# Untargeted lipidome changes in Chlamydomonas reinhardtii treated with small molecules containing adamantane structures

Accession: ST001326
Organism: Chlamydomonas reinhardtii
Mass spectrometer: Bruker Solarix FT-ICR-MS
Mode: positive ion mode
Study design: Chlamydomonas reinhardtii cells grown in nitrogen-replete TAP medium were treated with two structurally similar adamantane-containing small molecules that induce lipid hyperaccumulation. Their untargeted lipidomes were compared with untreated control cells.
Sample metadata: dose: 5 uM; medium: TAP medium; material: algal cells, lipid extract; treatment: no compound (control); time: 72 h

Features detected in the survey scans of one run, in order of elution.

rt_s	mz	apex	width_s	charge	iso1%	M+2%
1473	174.310	3.4e6	18	-	-	-
1473	871.137	2.7e6	4	-	-	-
1473	903.520	2.5e6	9	1	64	-
1473	951.487	1.8e6	11	-	-	-
1473	903.456	1.7e6	9	-	-	-
1474	1741.171	6.1e6	7	-	-	-
1474	798.550	5.7e6	9	1	50	-
1474	435.837	4.0e6	9	-	-	-
1474	895.432	1.8e6	11	-	-	-
1474	887.523	1.7e6	10	-	-	-
1474	1577.047	3.8e6	15	-	-	-
1474	378.808	2.4e6	3	-	-	-
1474	774.570	2.1e6	14	-	-	-
1474	1498.035	2.0e6	7	-	-	-
1474	779.526	2.0e6	12	-	-	-
1474	599.492	1.7e6	25	-	-	-
1475	814.617	6.9e6	7	-	-	-
1475	352.270	3.3e6	11	2	50	-
1475	174.316	3.1e6	10	-	-	-
1475	290.871	2.8e6	9	-	-	-
1475	798.445	1.9e6	16	1	58	-
1475	352.296	1.8e6	15	2	44	-
1476	778.546	3.8e6	13	1	53	-
1476	1626.549	1.7e6	21	1	119	-
1476	871.257	8.0e6	7	1	36	-
1476	798.573	6.4e6	13	1	47	20
1476	435.817	4.6e6	8	-	-	-
1476	872.165	3.7e6	5	1	29	-
1476	799.506	2.9e6	15	-	-	-
1476	174.514	1.9e6	25	-	-	-
1477	1630.078	4.1e6	21	1	38	-
1477	799.545	3.0e6	6	1	44	-
1477	871.874	2.2e6	3	-	-	-
1478	663.440	4.9e6	7	1	47	-
1478	1765.925	2.2e6	8	1	57	-
1478	726.515	2.0e6	9	1	60	-
1478	690.493	1.9e6	10	1	45	-
1478	774.593	3.8e6	11	1	48	-
1478	1090.691	3.5e6	7	1	61	40
1478	704.395	3.1e6	7	1	51	-
1479	871.726	5.9e6	10	-	-	-
1479	290.543	3.9e6	7	-	-	-
1479	716.507	2.0e6	9	1	45	-
1479	680.532	1.7e6	11	-	-	-
1479	1740.908	1.6e6	9	-	-	-
1480	1763.911	2.1e6	7	-	-	-
1480	647.109	2.4e6	5	-	-	-
1480	774.528	2.3e6	12	1	51	-
1481	217.896	5.2e6	17	-	-	-
1481	1928.368	4.3e6	21	-	-	-
1481	1534.802	4.1e6	4	1	58	-
1481	798.539	3.5e6	6	-	-	-
1481	887.459	2.4e6	14	1	69	-
1481	581.043	2.0e6	11	-	-	-
1481	1626.911	2.0e6	6	1	152	-
1481	647.169	1.7e6	6	-	-	-
1481	581.085	1.7e6	8	-	-	-
1482	1744.363	5.3e6	15	1	47	-
1482	290.877	1.7e6	12	-	-	-
1482	872.148	4.2e6	4	-	-	-
1482	887.508	1.8e6	7	-	-	-
1482	766.454	1.8e6	5	-	-	-
1483	871.159	5.8e6	23	-	-	-
1483	1940.893	4.7e6	18	-	-	-
1483	887.532	1.8e6	5	1	57	-
1484	1945.110	3.0e6	35	-	-	-
1484	290.493	2.3e6	5	-	-	-
1485	290.552	4.8e6	3	3	28	-
1485	290.869	4.2e6	14	-	-	-
1485	872.722	4.8e6	29	1	28	-
1485	174.510	1.7e6	21	-	-	-
1485	580.744	1.7e6	19	-	-	-
1486	871.828	5.0e6	12	3	84	-
1486	1745.287	3.2e6	13	-	-	-
1486	174.311	2.7e6	31	-	-	-
1486	581.178	2.6e6	25	3	53	-
1487	290.865	3.8e6	28	-	-	-
1487	1533.748	2.8e6	7	1	111	62
1487	1799.986	2.3e6	15	1	149	102
1487	291.191	2.2e6	31	-	-	-
1487	1740.570	1.9e6	9	-	-	-
1487	929.569	1.8e6	9	-	-	-
1488	580.648	4.7e6	17	3	96	-
1488	435.500	4.5e6	11	3	75	-
1488	581.108	2.2e6	19	-	-	-
1488	581.078	2.1e6	14	-	-	-
1488	436.000	1.8e6	10	-	-	-
1489	872.665	6.8e6	10	-	-	-
1489	870.837	4.7e6	10	-	-	-
1489	1745.482	4.6e6	26	-	-	-
1489	580.700	3.8e6	18	3	99	-
1489	218.147	3.7e6	31	-	-	-
1489	580.613	3.7e6	11	3	92	-
1489	437.250	3.5e6	33	-	-	-
1489	437.268	2.6e6	27	-	-	-
1489	435.517	2.5e6	10	2	47	-
1489	436.730	2.3e6	37	-	-	-
1489	580.675	4.9e6	10	3	106	-
1489	872.802	2.2e6	21	-	-	-
1489	1438.021	1.9e6	10	-	-	-
